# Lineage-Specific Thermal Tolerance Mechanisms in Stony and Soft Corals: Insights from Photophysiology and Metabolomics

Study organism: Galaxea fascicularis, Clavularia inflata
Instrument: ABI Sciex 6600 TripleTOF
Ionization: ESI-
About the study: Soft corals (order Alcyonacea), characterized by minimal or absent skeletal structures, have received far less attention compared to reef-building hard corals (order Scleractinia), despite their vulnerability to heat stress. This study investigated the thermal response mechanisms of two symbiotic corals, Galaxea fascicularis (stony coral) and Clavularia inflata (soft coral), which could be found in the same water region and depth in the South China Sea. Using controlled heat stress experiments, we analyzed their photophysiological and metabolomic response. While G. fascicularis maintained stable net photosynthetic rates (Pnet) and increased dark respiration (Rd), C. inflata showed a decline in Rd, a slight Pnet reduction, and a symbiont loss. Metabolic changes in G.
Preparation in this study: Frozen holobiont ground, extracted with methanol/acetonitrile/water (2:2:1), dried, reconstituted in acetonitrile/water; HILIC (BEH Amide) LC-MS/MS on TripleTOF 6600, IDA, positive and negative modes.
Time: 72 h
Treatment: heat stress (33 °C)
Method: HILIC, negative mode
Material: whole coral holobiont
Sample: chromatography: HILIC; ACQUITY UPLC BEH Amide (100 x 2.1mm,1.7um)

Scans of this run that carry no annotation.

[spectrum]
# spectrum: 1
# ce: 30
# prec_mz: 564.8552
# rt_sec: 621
146.9630,216
402.8711,358
414.8217,999
461.8590,96
488.8507,99
528.7858,205
528.8274,974
528.8535,205
546.8599,209

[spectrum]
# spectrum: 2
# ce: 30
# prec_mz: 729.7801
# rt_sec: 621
693.7524,500
693.8090,999

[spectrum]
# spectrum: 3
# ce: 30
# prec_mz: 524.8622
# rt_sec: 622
61.9876,21
108.9936,36
119.9445,38
146.9641,39
168.0616,56
336.8961,127
363.9075,33
380.9541,67
381.9065,135
382.9218,51
403.8639,126
405.8437,87
405.9300,35
421.8638,999
421.9115,89
422.0787,35
426.9187,71
439.8721,93
444.8612,109
446.8450,73
466.8695,93
488.8134,381
488.8364,117
488.8575,143
488.9047,298
488.9498,57
506.8031,102
506.8347,129
506.8679,78

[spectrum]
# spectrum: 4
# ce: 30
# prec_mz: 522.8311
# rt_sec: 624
42.9990,69
61.9911,83
375.8561,102
419.8487,108
442.8079,999
486.8827,175
486.9040,699
504.8667,237

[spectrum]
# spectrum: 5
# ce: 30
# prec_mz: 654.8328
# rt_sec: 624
146.9669,631
466.8739,999
569.8342,552
618.8604,288

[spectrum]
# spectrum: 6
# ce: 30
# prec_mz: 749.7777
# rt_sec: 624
146.9629,302
695.7974,658
713.7817,999
713.8060,666

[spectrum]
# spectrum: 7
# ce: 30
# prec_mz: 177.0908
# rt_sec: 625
59.0153,350
76.9697,999
159.8932,576

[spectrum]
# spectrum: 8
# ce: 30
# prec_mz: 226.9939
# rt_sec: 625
59.0142,999

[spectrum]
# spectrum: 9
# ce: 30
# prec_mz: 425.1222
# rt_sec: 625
59.0161,234
61.9871,219
344.9133,94
388.8884,999

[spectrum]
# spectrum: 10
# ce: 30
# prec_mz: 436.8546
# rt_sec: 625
318.8876,223
342.8601,693
364.8907,477
400.8372,999

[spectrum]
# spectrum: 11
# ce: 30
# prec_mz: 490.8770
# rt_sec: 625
59.0142,146
60.9939,520
387.8972,999

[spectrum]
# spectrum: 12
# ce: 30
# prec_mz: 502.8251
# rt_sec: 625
146.9613,841
422.8734,951
466.8209,999
